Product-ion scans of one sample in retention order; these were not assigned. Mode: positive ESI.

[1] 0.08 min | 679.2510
- (337.105, 56)
- (338.108, 13)
- (365.135, 100)
- (366.141, 28)
- (367.142, 4)
- (622.019, 4)

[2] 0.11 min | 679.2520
- (337.105, 45)
- (338.107, 10)
- (365.136, 100)
- (366.140, 18)
- (367.142, 4)
- (622.025, 4)

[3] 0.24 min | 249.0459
- (101.009, 28)
- (113.007, 13)
- (115.008, 11)
- (119.018, 50)
- (125.018, 8)
- (129.003, 59)
- (130.004, 10)
- (131.019, 56)
- (132.020, 9)
- (133.018, 10)
- (133.034, 8)
- (137.025, 27)
- (143.019, 40)
- (144.017, 8)
- (147.013, 100)
- (148.015, 12)
- (149.028, 29)
- (153.004, 10)
- (155.018, 41)
- (159.012, 10)
- (161.028, 31)
- (163.028, 9)
- (167.019, 10)
- (171.014, 22)
- (173.029, 82)
- (177.026, 10)
- (185.028, 18)
- (203.040, 8)

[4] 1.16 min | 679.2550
- (337.105, 57)
- (338.105, 10)
- (365.136, 100)
- (366.139, 20)
- (367.140, 5)

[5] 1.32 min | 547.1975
- (233.076, 13)
- (337.105, 100)
- (338.109, 21)

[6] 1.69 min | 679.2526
- (337.105, 37)
- (338.108, 16)
- (365.136, 100)
- (366.139, 21)
- (367.144, 3)
- (622.029, 4)

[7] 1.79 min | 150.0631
- (77.041, 13)
- (95.050, 43)
- (105.034, 100)
- (106.036, 17)
- (150.059, 5)

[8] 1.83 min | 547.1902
- (233.079, 17)
- (234.084, 4)
- (337.104, 100)
- (338.109, 21)

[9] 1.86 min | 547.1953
- (233.078, 12)
- (337.104, 100)
- (338.107, 18)

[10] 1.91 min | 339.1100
- (105.033, 9)
- (163.073, 11)
- (215.022, 6)
- (337.105, 100)
- (339.112, 5)

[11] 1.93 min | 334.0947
- (105.033, 26)
- (149.059, 100)
- (150.062, 7)

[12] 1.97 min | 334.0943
- (105.034, 24)
- (149.059, 100)
- (150.063, 8)

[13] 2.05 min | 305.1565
- (137.058, 13)
- (305.156, 100)

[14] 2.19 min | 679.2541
- (337.105, 47)
- (338.106, 10)
- (365.136, 100)
- (366.139, 21)
- (367.140, 3)

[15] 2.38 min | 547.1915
- (233.079, 11)
- (337.104, 100)
- (338.107, 19)

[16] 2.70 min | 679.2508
- (337.104, 47)
- (338.108, 12)
- (365.134, 100)
- (366.138, 23)

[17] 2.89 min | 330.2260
- (105.033, 17)
- (115.038, 3)
- (116.106, 22)
- (123.117, 4)
- (149.059, 100)
- (150.064, 5)

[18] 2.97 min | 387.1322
- (193.038, 5)
- (195.033, 10)
- (213.043, 49)
- (231.052, 100)
- (232.057, 8)
- (249.064, 92)
- (250.067, 6)
- (387.130, 6)

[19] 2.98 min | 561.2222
- (213.042, 10)
- (231.053, 37)
- (232.057, 4)
- (249.064, 66)
- (250.066, 6)
- (387.131, 100)
- (388.135, 19)
- (389.135, 3)
- (405.142, 6)
- (527.154, 3)

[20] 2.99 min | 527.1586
- (193.039, 6)
- (213.039, 15)
- (231.054, 74)
- (232.054, 11)
- (249.064, 100)
- (250.071, 7)
- (265.134, 6)
- (267.155, 6)
- (271.111, 13)
- (277.073, 7)
- (277.099, 8)
- (281.132, 9)
- (283.153, 18)
- (299.141, 6)
- (305.094, 7)
- (337.101, 23)
- (338.111, 6)
- (371.076, 20)
- (389.095, 22)
- (405.133, 6)
- (527.157, 42)

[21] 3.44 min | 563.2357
- (227.055, 3)
- (245.067, 13)
- (247.092, 6)
- (263.079, 22)
- (301.095, 34)
- (302.097, 7)
- (319.105, 100)
- (320.110, 13)
- (337.104, 15)
- (563.238, 7)

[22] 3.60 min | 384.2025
- (89.061, 10)
- (133.086, 14)
- (144.076, 6)
- (177.116, 8)
- (211.096, 6)
- (231.085, 5)
- (233.071, 6)
- (245.069, 8)
- (249.100, 10)
- (251.073, 7)
- (277.098, 5)
- (381.695, 21)
- (382.198, 20)
- (384.204, 100)

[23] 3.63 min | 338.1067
- (155.033, 22)
- (170.055, 55)
- (321.216, 31)
- (338.108, 100)

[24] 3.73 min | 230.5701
- (56.969, 4)
- (77.040, 6)
- (95.049, 13)
- (100.990, 4)
- (105.034, 100)
- (106.037, 13)
- (145.016, 3)
- (149.058, 50)
- (150.061, 7)
- (160.990, 15)
- (163.026, 6)
- (179.000, 35)
- (180.003, 4)
- (197.011, 57)
- (198.015, 6)
- (215.021, 83)
- (216.024, 7)

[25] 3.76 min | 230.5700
- (56.969, 4)
- (77.040, 4)
- (95.048, 11)
- (105.034, 100)
- (106.036, 11)
- (116.999, 4)
- (137.013, 3)
- (145.017, 3)
- (149.058, 55)
- (150.062, 8)
- (160.990, 16)
- (163.025, 7)
- (179.000, 41)
- (180.005, 4)
- (181.036, 4)
- (197.011, 64)
- (198.014, 6)
- (215.021, 92)
- (216.025, 8)

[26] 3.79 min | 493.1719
- (179.001, 7)
- (181.044, 3)
- (197.010, 15)
- (215.021, 23)
- (249.043, 7)
- (257.103, 4)
- (267.052, 26)
- (273.098, 3)
- (275.114, 4)
- (283.083, 20)
- (285.020, 5)
- (285.063, 47)
- (286.067, 4)
- (301.094, 100)
- (302.097, 15)
- (303.028, 22)
- (305.025, 5)
- (319.104, 25)
- (320.111, 6)
- (493.173, 4)

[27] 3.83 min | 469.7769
- (89.059, 51)
- (124.081, 8)
- (133.085, 100)
- (144.075, 32)
- (149.058, 13)
- (166.091, 13)
- (177.112, 33)
- (180.986, 7)
- (181.043, 10)
- (218.100, 9)
- (221.134, 11)
- (233.077, 25)
- (240.107, 18)
- (251.079, 15)
- (259.087, 13)
- (261.106, 78)
- (262.116, 23)
- (263.129, 15)
- (267.054, 10)
- (277.097, 12)
- (283.173, 10)
- (303.115, 8)
- (337.168, 7)
- (365.144, 8)
- (447.242, 20)
- (447.735, 14)
- (463.252, 10)
- (467.261, 20)

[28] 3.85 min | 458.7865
- (89.062, 13)
- (102.071, 8)
- (133.086, 26)
- (149.059, 9)
- (177.112, 8)
- (215.021, 12)
- (221.137, 6)
- (233.077, 100)
- (234.080, 13)
- (247.090, 5)
- (249.141, 24)
- (251.125, 6)
- (261.109, 6)
- (267.052, 9)
- (285.064, 8)
- (301.094, 6)

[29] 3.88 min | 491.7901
- (89.062, 52)
- (107.071, 10)
- (133.085, 100)
- (144.078, 17)
- (146.089, 10)
- (149.056, 17)
- (166.088, 18)
- (177.110, 49)
- (179.000, 15)
- (197.009, 26)
- (215.019, 38)
- (218.104, 12)
- (221.139, 16)
- (233.078, 37)
- (240.115, 23)
- (249.041, 10)
- (267.052, 50)
- (277.097, 15)
- (281.137, 14)
- (283.087, 12)
- (285.021, 11)
- (285.063, 55)
- (301.097, 55)
- (302.099, 10)
- (303.026, 20)
- (319.104, 10)
- (469.249, 15)
- (489.260, 13)

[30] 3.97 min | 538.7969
- (89.060, 9)
- (102.067, 5)
- (105.034, 3)
- (124.080, 3)
- (133.085, 27)
- (144.077, 6)
- (149.060, 2)
- (155.098, 3)
- (166.090, 6)
- (177.110, 11)
- (207.053, 2)
- (215.023, 3)
- (230.067, 9)
- (233.076, 5)
- (267.053, 2)
- (277.098, 7)
- (285.068, 5)
- (311.082, 3)
- (325.132, 5)
- (326.128, 5)
- (333.060, 5)
- (337.104, 15)
- (338.106, 4)
- (535.290, 4)
- (535.788, 9)
- (536.288, 11)
- (536.795, 4)
- (538.796, 100)

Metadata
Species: Homo sapiens
Mass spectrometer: maXis
Preparation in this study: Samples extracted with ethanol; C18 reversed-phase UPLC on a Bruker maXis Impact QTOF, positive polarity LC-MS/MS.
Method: C18 RP-UPLC maXis Impact positive mode
Material: skin swab
Clinical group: healthy late preterm infant
